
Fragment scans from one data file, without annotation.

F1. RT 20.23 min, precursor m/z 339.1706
- above 50% of base peak: 339.1700

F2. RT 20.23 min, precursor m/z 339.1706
- above 50% of base peak: 136.1109, 293.1679
- 15-50%: 122.0978, 129.0688, 130.0633, 134.0921, 144.0803, 156.0838, 265.1689, 294.1695, 303.1458, 321.1519
- below 15%: 106.0623, 109.1025, 124.1069, 131.0784, 137.1150, 138.1216, 175.0902, 196.1055, 223.0897, 233.1208, 246.0983, 252.1377, 266.1746, 267.1425, 329.1593, 339.1670

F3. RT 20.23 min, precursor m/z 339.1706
- above 50% of base peak: 107.0736, 293.1635, 319.2134
- 15-50%: 124.8714, 136.1259, 137.1070, 138.0524, 146.0619, 147.1014, 157.0925, 160.1032, 169.0856, 176.1045, 237.1427, 265.1594, 294.1580, 307.9914, 319.1655, 321.1469, 322.1642
- below 15%: 122.0948, 194.0736, 277.1766, 278.1231, 308.6872, 323.1579, 324.0186, 335.1689

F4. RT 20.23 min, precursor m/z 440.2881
- above 50% of base peak: 440.2883

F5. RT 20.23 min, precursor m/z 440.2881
- above 50% of base peak: 102.1280
- below 15%: 103.1302, 130.0682, 144.0757, 146.0974, 168.0767, 181.0895, 192.0767, 200.1182, 232.1040, 234.1204, 269.1068, 279.1119, 291.1881, 307.2093, 422.2511

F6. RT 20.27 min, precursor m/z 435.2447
- above 50% of base peak: 435.2447

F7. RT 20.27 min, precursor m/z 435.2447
- above 50% of base peak: 102.1270, 117.0544, 125.1242, 167.0565, 237.1376, 259.1399, 263.0960, 269.0957, 300.1112, 310.1320, 357.1865, 360.1501, 367.1837, 378.7067
- 15-50%: 119.0592, 130.0673, 144.0874, 200.1020, 226.1027, 247.1169, 272.1499, 302.1140, 306.1418, 307.1635, 308.1699, 361.1581, 375.1718, 435.2464

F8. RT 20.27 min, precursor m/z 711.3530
- above 50% of base peak: 711.3515
- below 15%: 710.3442

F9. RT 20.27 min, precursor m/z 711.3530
- above 50% of base peak: 148.1102
- below 15%: 122.1022, 133.0928, 149.1209, 151.0311, 155.0677, 167.0684, 173.1111, 187.0747, 211.1221, 231.0718, 234.1123, 237.0693, 248.1152, 261.0913, 268.1126, 272.1112, 302.1262, 365.2244, 365.6780, 389.1268, 400.1929, 402.2379, 419.1851, 455.7372, 494.2432, 607.7919, 645.3520

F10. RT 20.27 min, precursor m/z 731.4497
- above 50% of base peak: 731.4507

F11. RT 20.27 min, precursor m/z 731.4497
- above 50% of base peak: 379.2336, 731.4431
- 15-50%: 110.0969, 117.0744, 122.0970, 154.1480, 282.1504, 293.2014, 305.0863, 345.1932, 348.2096, 357.2249, 380.2303, 397.2232, 557.3561, 617.3726, 644.3871, 665.3679, 667.4019, 681.4127, 697.3976
- below 15%: 136.1127, 144.0784, 339.1997, 344.1520, 380.2668, 488.2864, 699.4264

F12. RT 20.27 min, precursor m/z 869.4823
- above 50% of base peak: 869.4825

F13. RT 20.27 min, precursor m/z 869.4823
- above 50% of base peak: 134.0904, 222.1379, 517.2661, 519.2692
- 15-50%: 110.0923, 123.0387, 167.0721, 178.0760, 194.0872, 311.1828, 354.2273, 386.1851, 389.1369, 439.1768, 497.8978, 518.2687, 624.3187, 678.3315, 715.4209, 750.4150, 756.3694, 781.4119, 782.4055, 783.4197, 835.4368, 836.4483, 867.4836, 869.4747

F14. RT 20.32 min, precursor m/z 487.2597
- above 50% of base peak: 487.2586
- below 15%: 477.2661, 478.2611, 480.2623, 481.2634, 482.2618, 483.2620, 484.2675, 485.2607

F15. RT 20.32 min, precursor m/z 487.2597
- above 50% of base peak: 137.0561, 168.0814, 294.1406, 311.2056, 323.1751
- 15-50%: 111.1010, 123.1020, 144.0754, 145.0789, 152.0993, 158.0908, 159.0956, 160.0733, 161.0547, 197.0996, 202.0800, 222.1219, 231.0838, 235.1179, 239.1136, 251.1002, 262.1658, 263.1413, 280.1301, 292.1461, 312.2094, 365.1859, 430.1952

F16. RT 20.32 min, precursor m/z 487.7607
- above 50% of base peak: 487.7601

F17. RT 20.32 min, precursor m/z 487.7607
- above 50% of base peak: 137.0597, 144.0812, 165.0670, 170.0905, 219.0728, 233.1178, 294.1447, 311.2113
- 15-50%: 122.0388, 124.1139, 145.0868, 183.0882, 193.0886, 199.0753, 201.0643, 202.0824, 216.0906, 217.0915, 232.0711, 247.0720, 251.1117, 263.1506, 283.1171, 288.1552, 311.1255, 317.1641, 327.2003, 382.1965

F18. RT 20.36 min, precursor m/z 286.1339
- above 50% of base peak: 286.1336

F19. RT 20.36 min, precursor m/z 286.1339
- above 50% of base peak: 269.1091, 286.1308
- 15-50%: 108.0415, 233.0956, 268.0943, 271.1098, 273.1802
- below 15%: 124.1001, 143.0692, 155.0746, 156.0916, 169.0777, 181.0710, 191.0611, 231.0895, 241.0828, 244.1000, 253.0729, 259.2426, 270.1065, 272.1124, 273.0992, 273.2289

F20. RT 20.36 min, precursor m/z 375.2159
- above 50% of base peak: 375.2164
- below 15%: 374.2170

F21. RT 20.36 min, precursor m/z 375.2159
- above 50% of base peak: 109.0860, 124.1083, 131.0471, 144.0750, 333.1428
- 15-50%: 115.0579, 125.1125, 172.1163, 175.0856, 197.0620, 231.1135, 285.1152, 310.1447, 313.1786, 321.1601, 327.1368, 330.1322, 338.1980, 364.1850, 365.2230
- below 15%: 144.1118, 145.0973, 154.0611, 228.0769, 295.1327, 315.6891, 346.1063, 363.1711

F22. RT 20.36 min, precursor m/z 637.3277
- above 50% of base peak: 637.3269

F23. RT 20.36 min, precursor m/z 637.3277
- above 50% of base peak: 107.0462, 167.0647
- 15-50%: 105.0712, 112.1104, 115.0495, 120.0802, 124.1087, 128.0630, 129.0746, 131.0431, 133.0625, 137.0604, 158.0936, 159.0805, 175.0694, 187.0685, 193.0910, 203.0731, 220.0691, 289.0778, 314.1199, 325.1234, 339.1512, 364.1630, 378.6911, 401.1724, 425.2118, 602.4434

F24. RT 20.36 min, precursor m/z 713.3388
- above 50% of base peak: 713.3362

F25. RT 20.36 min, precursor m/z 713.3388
- above 50% of base peak: 365.2202, 713.3290
- 15-50%: 122.0930, 131.0467, 136.0811, 186.0697, 195.0864, 210.1232, 233.1035, 249.0886, 249.1287, 252.1587, 259.1182, 293.1091, 328.1132, 344.1614, 379.2260, 642.3107, 651.3460, 655.3223, 669.3388, 697.3355, 698.3154
- below 15%: 255.0870, 339.1426, 341.1904, 476.1735, 518.2605

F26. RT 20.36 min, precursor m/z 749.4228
- above 50% of base peak: 749.4243

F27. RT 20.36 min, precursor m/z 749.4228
- above 50% of base peak: 124.1109, 279.1786, 365.2214, 410.2120, 700.3640, 715.4101
- 15-50%: 196.1087, 249.1325, 264.1454, 275.1161, 295.1364, 309.1865, 319.1690, 371.1933, 490.2989, 502.9506, 542.2659, 585.3059, 598.2875, 600.3354, 628.3344, 644.3384, 657.3497, 657.4153, 681.3744, 685.3422, 697.4022, 749.4142

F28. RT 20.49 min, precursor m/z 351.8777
- above 50% of base peak: 351.8778

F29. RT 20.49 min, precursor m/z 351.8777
- above 50% of base peak: 107.0645, 128.0645, 168.0753, 231.1320, 234.8072, 236.1130, 239.1554, 292.8380
- 15-50%: 108.0788, 120.0755, 124.1065, 135.0968, 145.0815, 148.1157, 169.0837, 172.1103, 176.0978, 181.0851, 207.1010, 211.1198, 237.1365, 266.1314, 283.1283, 296.1470, 297.1603, 301.1711, 326.1754, 345.2146

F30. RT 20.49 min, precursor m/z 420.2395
- above 50% of base peak: 420.2401
